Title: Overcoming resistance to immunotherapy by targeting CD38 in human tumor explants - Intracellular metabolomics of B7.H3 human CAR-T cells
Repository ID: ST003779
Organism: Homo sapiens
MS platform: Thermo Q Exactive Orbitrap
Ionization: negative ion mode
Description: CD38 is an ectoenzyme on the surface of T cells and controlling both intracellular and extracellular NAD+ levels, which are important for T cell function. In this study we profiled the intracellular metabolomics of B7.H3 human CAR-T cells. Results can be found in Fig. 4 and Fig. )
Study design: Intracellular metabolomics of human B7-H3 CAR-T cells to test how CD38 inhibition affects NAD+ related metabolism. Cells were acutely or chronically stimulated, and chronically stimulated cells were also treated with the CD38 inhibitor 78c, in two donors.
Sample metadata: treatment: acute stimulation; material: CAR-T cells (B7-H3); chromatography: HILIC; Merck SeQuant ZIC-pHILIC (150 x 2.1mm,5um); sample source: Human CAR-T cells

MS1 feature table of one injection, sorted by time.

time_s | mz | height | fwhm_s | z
79 | 91.030 | 1.1e6 | 5 | -
79 | 133.052 | 1.1e6 | 5 | -
79 | 82.041 | 1.1e6 | 5 | -
79 | 179.057 | 1.1e6 | 5 | -
79 | 124.051 | 1.0e6 | 5 | -
79 | 157.052 | 1.0e6 | 5 | -
79 | 171.067 | 1.0e6 | 5 | -
79 | 120.056 | 9.3e5 | 5 | -
79 | 118.041 | 9.0e5 | 5 | -
79 | 150.067 | 8.8e5 | 5 | -
79 | 159.067 | 8.7e5 | 5 | -
79 | 125.035 | 7.7e5 | 5 | -
79 | 162.067 | 7.6e5 | 5 | -
79 | 123.056 | 7.5e5 | 5 | -
79 | 108.020 | 7.5e5 | 5 | -
79 | 177.078 | 7.4e5 | 5 | -
79 | 147.067 | 7.1e5 | 5 | -
79 | 161.047 | 7.0e5 | 5 | -
79 | 202.073 | 7.0e5 | 5 | -
79 | 130.041 | 6.9e5 | 5 | -
79 | 111.020 | 6.8e5 | 5 | -
79 | 189.078 | 6.8e5 | 5 | -
79 | 110.036 | 6.6e5 | 5 | -
79 | 152.046 | 6.6e5 | 5 | -
79 | 166.062 | 6.5e5 | 5 | -
79 | 137.035 | 6.4e5 | 5 | -
79 | 135.067 | 6.4e5 | 5 | -
79 | 149.046 | 6.3e5 | 5 | -
79 | 121.040 | 6.2e5 | 5 | -
79 | 81.046 | 5.7e5 | 6 | -
79 | 186.078 | 5.5e5 | 5 | -
79 | 98.024 | 5.4e5 | 5 | -
79 | 138.067 | 5.4e5 | 5 | -
79 | 92.025 | 5.3e5 | 5 | -
79 | 164.046 | 5.3e5 | 5 | -
79 | 113.035 | 5.1e5 | 5 | -
79 | 187.062 | 5.1e5 | 5 | -
79 | 97.040 | 4.9e5 | 5 | -
79 | 160.062 | 4.9e5 | 5 | -
79 | 140.046 | 4.5e5 | 5 | -
79 | 160.051 | 4.5e5 | 5 | -
79 | 200.094 | 4.5e5 | 5 | -
79 | 172.062 | 4.5e5 | 5 | -
79 | 193.073 | 4.4e5 | 5 | -
79 | 119.025 | 4.4e5 | 5 | -
79 | 150.031 | 4.4e5 | 5 | -
79 | 178.062 | 4.3e5 | 5 | -
79 | 173.046 | 4.3e5 | 5 | -
79 | 198.078 | 4.2e5 | 5 | -
79 | 216.089 | 4.1e5 | 5 | -
79 | 225.089 | 4.1e5 | 5 | -
79 | 191.057 | 4.0e5 | 5 | -
79 | 127.051 | 4.0e5 | 5 | -
79 | 190.073 | 3.9e5 | 5 | -
79 | 214.073 | 3.9e5 | 5 | -
79 | 173.083 | 3.8e5 | 5 | -
79 | 105.045 | 3.8e5 | 5 | -
79 | 154.062 | 3.8e5 | 5 | -
79 | 184.062 | 3.7e5 | 5 | -
79 | 151.062 | 3.7e5 | 5 | -
79 | 99.020 | 3.7e5 | 5 | -
79 | 123.020 | 3.7e5 | 5 | -
79 | 205.073 | 3.7e5 | 5 | -
79 | 108.056 | 3.6e5 | 5 | -
79 | 201.078 | 3.5e5 | 5 | -
79 | 139.051 | 3.5e5 | 5 | -
79 | 138.030 | 3.5e5 | 5 | -
79 | 134.072 | 3.5e5 | 5 | -
79 | 146.036 | 3.3e5 | 5 | -
79 | 137.047 | 3.3e5 | 5 | -
79 | 151.051 | 3.2e5 | 5 | -
79 | 218.068 | 3.1e5 | 6 | -
79 | 146.072 | 3.1e5 | 5 | -
79 | 133.040 | 3.1e5 | 5 | -
79 | 228.088 | 3.1e5 | 5 | -
79 | 114.019 | 2.9e5 | 5 | -
79 | 90.009 | 2.9e5 | 10 | -
79 | 204.089 | 2.9e5 | 6 | -
79 | 174.078 | 2.8e5 | 5 | -
79 | 177.041 | 2.8e5 | 5 | -
79 | 144.056 | 2.8e5 | 5 | -
79 | 112.040 | 2.8e5 | 5 | -
79 | 158.047 | 2.7e5 | 5 | -
79 | 126.030 | 2.7e5 | 5 | -
79 | 232.083 | 2.6e5 | 5 | -
79 | 135.056 | 2.6e5 | 5 | -
79 | 191.093 | 2.6e5 | 5 | -
79 | 153.030 | 2.5e5 | 5 | -
79 | 243.099 | 2.5e5 | 5 | -
79 | 241.084 | 2.5e5 | 5 | -
79 | 96.009 | 2.5e5 | 5 | -
79 | 176.046 | 2.5e5 | 5 | -
79 | 217.073 | 2.4e5 | 5 | -
79 | 164.082 | 2.4e5 | 5 | -
79 | 155.046 | 2.4e5 | 7 | -
79 | 207.088 | 2.4e5 | 6 | -
79 | 192.089 | 2.4e5 | 5 | -
79 | 110.024 | 2.4e5 | 5 | -
79 | 210.078 | 2.4e5 | 6 | -
79 | 165.078 | 2.4e5 | 5 | -
79 | 161.083 | 2.3e5 | 6 | -
79 | 200.057 | 2.3e5 | 6 | -
79 | 115.051 | 2.3e5 | 5 | -
79 | 188.057 | 2.3e5 | 5 | -
79 | 174.067 | 2.3e5 | 5 | -
79 | 149.035 | 2.2e5 | 6 | -
79 | 162.078 | 2.2e5 | 6 | -
79 | 213.089 | 2.2e5 | 5 | -
79 | 135.020 | 2.2e5 | 5 | -
79 | 219.088 | 2.2e5 | 6 | -
79 | 229.084 | 2.2e5 | 5 | -
79 | 168.041 | 2.2e5 | 9 | -
79 | 180.041 | 2.1e5 | 7 | -
79 | 199.062 | 2.1e5 | 5 | -
79 | 180.077 | 2.1e5 | 8 | -
79 | 176.057 | 2.1e5 | 5 | -
79 | 116.025 | 2.1e5 | 5 | -
79 | 147.031 | 2.1e5 | 7 | -
79 | 203.057 | 2.1e5 | 5 | -
79 | 84.020 | 2.1e5 | 7 | -
79 | 199.073 | 2.1e5 | 6 | -
79 | 141.067 | 2.1e5 | 5 | -
79 | 135.031 | 2.1e5 | 5 | -
79 | 194.057 | 2.1e5 | 8 | -
79 | 244.083 | 2.0e5 | 6 | -
79 | 190.062 | 2.0e5 | 7 | -
79 | 255.099 | 2.0e5 | 5 | -
79 | 143.082 | 2.0e5 | 10 | -
79 | 141.030 | 2.0e5 | 5 | -
79 | 230.104 | 2.0e5 | 5 | -
79 | 112.015 | 2.0e5 | 5 | -
79 | 185.082 | 2.0e5 | 6 | -
79 | 220.083 | 2.0e5 | 6 | -
79 | 192.077 | 2.0e5 | 7 | -
79 | 230.068 | 2.0e5 | 6 | -
79 | 176.082 | 1.9e5 | 6 | -
79 | 100.004 | 1.9e5 | 6 | -
79 | 203.093 | 1.9e5 | 5 | -
79 | 215.105 | 1.8e5 | 4 | -
79 | 246.099 | 1.8e5 | 8 | -
79 | 218.104 | 1.8e5 | 5 | -
79 | 189.041 | 1.8e5 | 5 | -
79 | 117.021 | 1.8e5 | 5 | -
79 | 94.030 | 1.8e5 | 5 | -
79 | 149.083 | 1.7e5 | 7 | -
79 | 183.067 | 1.7e5 | 7 | -
79 | 226.073 | 1.7e5 | 5 | -
79 | 123.067 | 1.7e5 | 12 | -
79 | 212.094 | 1.7e5 | 5 | -
94 | 773.536 | 4.0e5 | 12 | -
94 | 865.506 | 2.7e5 | 8 | 1
94 | 771.521 | 2.3e5 | 8 | -
94 | 834.530 | 2.3e5 | 10 | 1
94 | 867.520 | 2.0e5 | 7 | 1
94 | 909.551 | 1.7e5 | 10 | 1
96 | 883.537 | 6.3e5 | 12 | 1
96 | 774.546 | 4.3e5 | 12 | 1
96 | 861.552 | 4.0e5 | 8 | 1
96 | 772.530 | 3.1e5 | 12 | -
96 | 766.542 | 2.9e5 | 19 | 1
96 | 788.550 | 2.6e5 | 14 | 1
96 | 836.547 | 2.1e5 | 10 | 1
96 | 911.566 | 2.0e5 | 9 | 1
96 | 720.498 | 1.9e5 | 19 | -
96 | 465.304 | 1.7e5 | 10 | -
97 | 748.531 | 9.9e5 | 16 | 1
97 | 868.573 | 6.8e5 | 15 | -
97 | 750.547 | 6.8e5 | 15 | 1
97 | 746.513 | 6.2e5 | 13 | 1
97 | 852.579 | 3.5e5 | 15 | 1
97 | 776.561 | 2.4e5 | 12 | 1
97 | 871.593 | 2.3e5 | 16 | -
97 | 829.580 | 2.2e5 | 17 | 1
97 | 742.540 | 2.0e5 | 14 | -
97 | 819.560 | 2.0e5 | 17 | -
97 | 786.531 | 1.9e5 | 13 | -
97 | 812.547 | 1.7e5 | 14 | -
97 | 810.531 | 1.6e5 | 10 | -
98 | 421.226 | 9.7e5 | 10 | -
98 | 722.514 | 8.8e5 | 16 | 1
98 | 854.594 | 5.4e5 | 15 | -
98 | 847.593 | 4.8e5 | 20 | -
98 | 842.558 | 4.4e5 | 17 | 1
98 | 844.573 | 3.1e5 | 17 | 1
98 | 806.593 | 3.0e5 | 19 | 1
98 | 894.588 | 2.6e5 | 14 | 1
98 | 856.609 | 2.3e5 | 20 | 1
98 | 896.603 | 1.7e5 | 13 | 1
99 | 313.078 | 6.8e5 | 15 | -
99 | 198.078 | 3.0e5 | 5 | -
99 | 173.083 | 2.8e5 | 17 | -
99 | 158.047 | 2.2e5 | 15 | -
99 | 160.062 | 2.2e5 | 10 | -
99 | 441.252 | 1.9e5 | 13 | -
99 | 311.295 | 1.8e5 | 14 | -
100 | 339.199 | 1.3e6 | 15 | 1
100 | 136.051 | 9.8e5 | 6 | -
100 | 820.572 | 7.2e5 | 20 | 1
100 | 870.589 | 5.7e5 | 16 | -
100 | 150.067 | 5.2e5 | 6 | -
